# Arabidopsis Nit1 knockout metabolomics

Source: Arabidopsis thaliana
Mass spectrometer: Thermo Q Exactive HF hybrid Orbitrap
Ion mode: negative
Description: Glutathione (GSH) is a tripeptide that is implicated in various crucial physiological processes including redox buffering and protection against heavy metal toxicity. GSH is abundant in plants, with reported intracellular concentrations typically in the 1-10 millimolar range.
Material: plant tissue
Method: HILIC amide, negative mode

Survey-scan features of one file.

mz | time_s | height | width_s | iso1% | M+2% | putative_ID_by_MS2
207.0295 | 328 | 7.4e6 | 5 | 11 | 1 | C10H7O5-
480.0643 | 328 | 7.0e6 | 2 | 18 | 8 | Glucomalcomiin, C17H23NO11S2 [M-H]-
422.0589 | 330 | 1.8e7 | 3 | 17 | 8 | C15H20NO9S2-
434.0619 | 331 | 6.4e7 | 3 | 16 | 13 |
309.1193 | 331 | 4.3e6 | 4 | 13 | - |
388.0744 | 332 | 9.7e6 | 2 | 13 | 7 |
157.0358 | 332 | 6.1e6 | 3 | 5 | - | C4H6N4O3 [M-H]-
61.9870 | 332 | 1.0e7 | 3 | - | - |
61.9870 | 335 | 1.2e7 | 2 | - | - |
309.1193 | 337 | 6.5e6 | 3 | 15 | 2 |
61.9870 | 338 | 1.3e7 | 3 | - | - |
61.9870 | 340 | 1.2e7 | 2 | - | - |
61.9870 | 341 | 1.3e7 | 2 | - | - |
61.9870 | 342 | 1.3e7 | 6 | - | - |
420.0463 | 345 | 3.5e8 | 3 | 15 | 12 |
500.0035 | 345 | 1.1e7 | 3 | 17 | 17 |
96.9588 | 345 | 8.9e6 | 3 | - | - |
841.1015 | 345 | 4.3e6 | 3 | 31 | 29 |
61.9870 | 350 | 1.2e7 | 2 | - | - |
254.0153 | 352 | 2.5e7 | 11 | 7 | 2 |
61.9870 | 352 | 1.7e7 | 3 | - | - |
226.9961 | 352 | 1.4e7 | 8 | 7 | 32 |
151.0602 | 352 | 7.0e6 | 5 | 6 | 1 |
223.0245 | 352 | 6.8e6 | 9 | 11 | 1 |
61.9870 | 353 | 1.5e7 | 3 | - | - |
593.1521 | 355 | 5.4e6 | 3 | 30 | 7 |
339.0720 | 359 | 3.8e8 | 6 | 16 | 3 | Sinapoyl malate, C15H16O9 [M-H]-
223.0608 | 359 | 2.0e8 | 6 | 12 | 1 |
477.0645 | 359 | 6.8e7 | 2 | 19 | 8 |
96.9588 | 359 | 4.2e7 | 3 | - | - |
679.1527 | 359 | 3.6e7 | 6 | 34 | 9 | C30H31O18-
437.0397 | 359 | 1.1e7 | 3 | 16 | - | C15H17O13S-
419.0293 | 359 | 8.0e6 | 2 | 17 | - |
149.0233 | 359 | 5.8e6 | 5 | 8 | - |
84.7677 | 360 | 4.0e6 | 4 | - | - |
299.9854 | 360 | 1.8e7 | 4 | 9 | 7 |
194.9269 | 360 | 8.7e6 | 4 | - | - |
447.0538 | 361 | 1.6e8 | 4 | 19 | 8 |
61.9870 | 362 | 6.6e6 | 1 | - | - |
531.0995 | 362 | 9.8e6 | 13 | 25 | - |
406.0307 | 362 | 7.2e6 | 2 | 12 | 10 | 3-Methylthio-n-propyl glucosinolate, C11H21NO9S3 [M-H]-
61.9870 | 365 | 1.1e7 | 4 | - | - |
61.9870 | 369 | 1.2e7 | 2 | - | - |
61.9870 | 371 | 1.2e7 | 7 | - | - |
61.9870 | 373 | 1.2e7 | 3 | - | - |
61.9870 | 379 | 1.1e7 | 2 | - | - |
61.9870 | 380 | 1.2e7 | 2 | - | - |
61.9870 | 381 | 1.2e7 | 3 | - | - |
254.0153 | 382 | 2.1e7 | 29 | - | - |
61.9870 | 384 | 1.2e7 | 2 | - | - |
228.0372 | 386 | 3.9e6 | 7 | 7 | 1 | C6H6N5O5-
61.9870 | 387 | 1.1e7 | 3 | - | - |
339.1085 | 388 | 8.0e6 | 4 | 17 | 2 |
61.9870 | 389 | 1.1e7 | 2 | - | - |
61.9870 | 392 | 1.1e7 | 2 | - | - |
61.9870 | 393 | 1.4e7 | 5 | - | - |
492.1042 | 394 | 5.1e7 | 4 | 20 | 13 | C16H30NO10S3-
99.0075 | 396 | 4.7e6 | 1 | - | - | C4H3O3-
223.0246 | 396 | 3.9e6 | 6 | - | - |
226.9961 | 397 | 1.3e8 | 4 | 7 | 32 |
339.0723 | 397 | 4.8e7 | 4 | 16 | 3 | C15H15O9-
223.0609 | 397 | 2.9e7 | 4 | 12 | 1 |
339.1085 | 397 | 2.9e7 | 3 | 16 | 3 |
505.1359 | 397 | 1.9e7 | 4 | 25 | 5 |
160.8411 | 397 | 1.3e7 | 5 | - | - |
162.8382 | 397 | 1.2e7 | 5 | 4 | 32 |
99.0075 | 397 | 9.3e6 | 4 | 4 | - | C4H3O3-
173.0084 | 397 | 8.8e6 | 4 | 7 | - |
142.9976 | 397 | 6.7e6 | 3 | 5 | - | C5H3O5-
208.9854 | 397 | 6.3e6 | 4 | 6 | 33 |
129.0182 | 397 | 5.6e6 | 4 | 6 | - | C5H5O4-
191.0191 | 397 | 5.6e6 | 5 | - | - | C6H7O7-
134.8936 | 397 | 5.2e6 | 4 | - | - |
111.0076 | 397 | 4.4e6 | 4 | 6 | - |
187.0373 | 399 | 5.2e6 | 3 | 5 | 31 |
218.0303 | 400 | 1.4e7 | 6 | 8 | 1 |
197.8074 | 400 | 1.2e7 | 6 | 2 | 48 |
195.8104 | 400 | 1.0e7 | 6 | 2 | - |
61.9870 | 400 | 7.6e6 | 5 | - | - |
100.0028 | 400 | 5.7e6 | 6 | 4 | - |
128.0342 | 400 | 5.3e6 | 20 | - | - |
285.0617 | 401 | 5.2e7 | 3 | 13 | 2 |
571.1313 | 401 | 6.6e6 | 2 | 22 | - |
141.0659 | 403 | 4.3e6 | 2 | 6 | - | C6H9N2O2-
169.0399 | 404 | 1.5e7 | 3 | 10 | - |
164.0708 | 406 | 5.1e6 | 3 | 10 | - | C9H11NO2 [M-H]-
128.9584 | 406 | 5.7e7 | 2 | 3 | - |
548.7671 | 412 | 4.7e6 | 6 | 8 | 47 |
128.9584 | 412 | 2.0e8 | 8 | 2 | 8 |
296.8823 | 412 | 3.1e7 | 6 | 4 | 21 |
380.8438 | 412 | 1.7e7 | 6 | 5 | 28 |
212.9205 | 412 | 1.2e7 | 6 | 3 | 15 |
464.8052 | 412 | 7.2e6 | 6 | 7 | 39 |
61.9870 | 431 | 5.5e6 | 9 | - | - |
61.9870 | 433 | 6.4e6 | 2 | - | - |
61.9870 | 433 | 6.8e6 | 2 | - | - |
61.9870 | 434 | 8.1e6 | 3 | - | - |
61.9870 | 437 | 9.8e6 | 4 | - | - |
61.9870 | 439 | 9.9e6 | 2 | - | - |
61.9870 | 441 | 1.4e7 | 4 | - | - |
61.9870 | 444 | 2.3e7 | 3 | 0 | - |
89.0232 | 444 | 4.3e6 | 7 | - | - |
242.0517 | 445 | 1.3e7 | 10 | - | - |
215.0324 | 445 | 1.0e7 | 10 | - | - |
89.0232 | 445 | 4.1e6 | 2 | - | - |
61.9870 | 446 | 2.3e7 | 6 | - | - |
179.0554 | 446 | 8.9e6 | 11 | 6 | 1 |
89.0232 | 446 | 4.5e6 | 3 | 4 | - |
61.9870 | 448 | 1.9e7 | 2 | - | - |
146.9650 | 449 | 5.9e6 | 15 | - | - |
61.9870 | 452 | 1.4e7 | 4 | - | - |
254.0154 | 452 | 1.1e7 | 3 | 7 | 2 |
450.0571 | 452 | 8.7e6 | 2 | 15 | 12 | (Methylsulfinyl)pentyl glucosinolate, C13H25NO10S3 [M-H]-
133.0132 | 454 | 1.4e7 | 2 | 4 | - | C4H5O5-
238.0356 | 454 | 5.9e6 | 2 | 11 | - | C10H8NO6-
122.0236 | 454 | 4.6e6 | 2 | - | - |
145.0132 | 454 | 4.6e6 | 2 | 6 | - | C5H5O5-
128.0342 | 455 | 8.1e6 | 4 | - | - |
179.0553 | 456 | 1.7e7 | 6 | 7 | 1 |
225.0613 | 456 | 6.6e6 | 2 | 7 | - |
142.9976 | 456 | 5.2e6 | 3 | 5 | - | C5H3O5-
119.0338 | 456 | 4.8e6 | 2 | 5 | - | C4H7O4-
112.9845 | 456 | 2.6e7 | 4 | 2 | 1 |
89.0232 | 456 | 7.1e6 | 2 | 4 | - |
61.9870 | 456 | 5.2e6 | 1 | - | - |
436.0414 | 457 | 4.0e7 | 4 | 14 | 12 |
163.0604 | 457 | 1.2e7 | 2 | 7 | - | C6H11O5-
149.0446 | 457 | 1.1e7 | 4 | 6 | - |
105.0181 | 457 | 5.9e6 | 7 | 3 | - |
323.1349 | 457 | 5.7e6 | 4 | 14 | 2 |
422.0260 | 457 | 4.6e6 | 4 | 13 | 13 | Glucoiberin, C11H21NO10S3 [M-H]-
175.0239 | 457 | 4.3e8 | 5 | - | - |
177.0280 | 457 | 4.5e6 | 4 | - | - |
101.0232 | 458 | 5.1e6 | 2 | 5 | - |
172.0972 | 459 | 7.3e6 | 3 | 8 | - |
231.0145 | 459 | 6.0e6 | 3 | 9 | - | C8H7O8-
133.0131 | 459 | 2.5e8 | 4 | 4 | 1 | C4H5O5-
115.0025 | 459 | 9.8e7 | 3 | 5 | 1 |
173.0084 | 459 | 3.1e7 | 3 | 6 | 12 | C6H5O6-
176.0273 | 459 | 2.9e7 | 5 | - | - |
145.0132 | 459 | 1.7e7 | 3 | 6 | - | C5H5O5-
129.0182 | 459 | 1.6e7 | 3 | 5 | - | C5H5O4-
238.0356 | 459 | 1.5e7 | 3 | 13 | - | C10H8NO6-
309.0466 | 459 | 1.3e7 | 3 | 11 | 3 |
128.0342 | 459 | 1.2e7 | 4 | 6 | - |
122.0236 | 459 | 1.1e7 | 3 | 7 | - |
71.0125 | 459 | 9.6e6 | 3 | 3 | - |
351.0572 | 459 | 7.1e6 | 3 | 12 | - | C12H15O12-
61.9870 | 460 | 4.7e6 | 4 | - | - |
89.0232 | 460 | 4.2e6 | 2 | 3 | - |
130.9911 | 462 | 2.1e7 | 2 | - | - |
272.0625 | 462 | 1.3e7 | 2 | 8 | 2 |
134.0167 | 467 | 4.7e6 | 5 | - | - |
61.9870 | 467 | 4.2e6 | 6 | - | - |
133.0131 | 478 | 3.0e8 | 4 | 5 | 1 | C4H5O5-
209.0663 | 478 | 4.9e7 | 4 | 7 | 1 | C7H13O7-
115.0025 | 478 | 2.0e7 | 4 | 4 | 1 |
135.0287 | 478 | 1.0e7 | 3 | 5 | - |
61.9870 | 478 | 7.6e6 | 3 | - | - |
88.0392 | 478 | 6.2e6 | 3 | 3 | - |
149.0446 | 478 | 5.3e6 | 3 | 5 | - |
61.9870 | 480 | 4.9e6 | 4 | - | - |
118.0498 | 488 | 7.9e7 | 2 | 4 | 1 |
209.0662 | 488 | 4.1e7 | 3 | - | - | C7H13O7-
165.0396 | 488 | 1.7e7 | 5 | 6 | 1 |
61.9870 | 488 | 7.5e6 | 14 | - | - |
147.0289 | 488 | 5.0e6 | 3 | 4 | - |
179.0554 | 488 | 4.0e6 | 5 | 8 | - |
387.1146 | 499 | 1.8e8 | 3 | 15 | 3 |
404.1047 | 499 | 6.9e7 | 3 | 14 | 4 |
341.1090 | 499 | 6.6e7 | 3 | 13 | 3 |
475.1308 | 499 | 2.0e7 | 3 | 17 | 2 |
683.2264 | 499 | 1.2e7 | 3 | 28 | 8 |
231.9315 | 499 | 5.2e6 | 6 | - | - |
377.0859 | 500 | 4.1e6 | 5 | 15 | 29 |
566.1732 | 501 | 5.3e6 | 3 | 23 | 6 |
224.0561 | 502 | 7.1e6 | 5 | 13 | - | C10H10NO5-
313.1143 | 503 | 5.3e6 | 3 | 12 | 2 |
376.1099 | 504 | 7.2e6 | 3 | 12 | 3 |
491.0942 | 508 | 7.5e6 | 2 | 14 | - |
145.0608 | 509 | 5.1e8 | 3 | 0 | 1 |
245.0430 | 509 | 2.2e8 | 3 | 6 | 2 | C6H14O8P-
146.0641 | 509 | 2.8e7 | 3 | 1 | - |
127.0502 | 509 | 2.0e7 | 3 | 5 | - | C5H7N2O2-
291.1312 | 509 | 6.5e6 | 3 | 9 | - | C10H19N4O6-
61.9870 | 509 | 1.9e7 | 3 | - | - |
128.0342 | 509 | 8.8e6 | 4 | 7 | - |
150.0922 | 509 | 8.5e6 | 3 | 5 | - |
402.1650 | 509 | 6.2e6 | 3 | 14 | - |
302.1012 | 509 | 5.6e6 | 4 | 11 | - |
337.0779 | 510 | 7.1e7 | 3 | 13 | 3 |
227.0229 | 510 | 8.9e6 | 3 | 8 | 3 | C6H11O7S-
175.0465 | 512 | 2.6e7 | 3 | 4 | 1 | C4H8N4O4 [M-H]-
132.0404 | 512 | 1.4e7 | 3 | 3 | - |
351.1022 | 512 | 1.1e7 | 3 | 8 | 2 | C8H15N8O8-
89.0344 | 512 | 8.2e6 | 2 | 2 | - |
104.0341 | 513 | 8.1e7 | 3 | 3 | 1 |
61.9870 | 513 | 1.4e7 | 2 | - | - |
133.0131 | 513 | 1.9e8 | 10 | 5 | 1 | C4H5O5-
165.0396 | 513 | 1.8e7 | 9 | 5 | 1 |
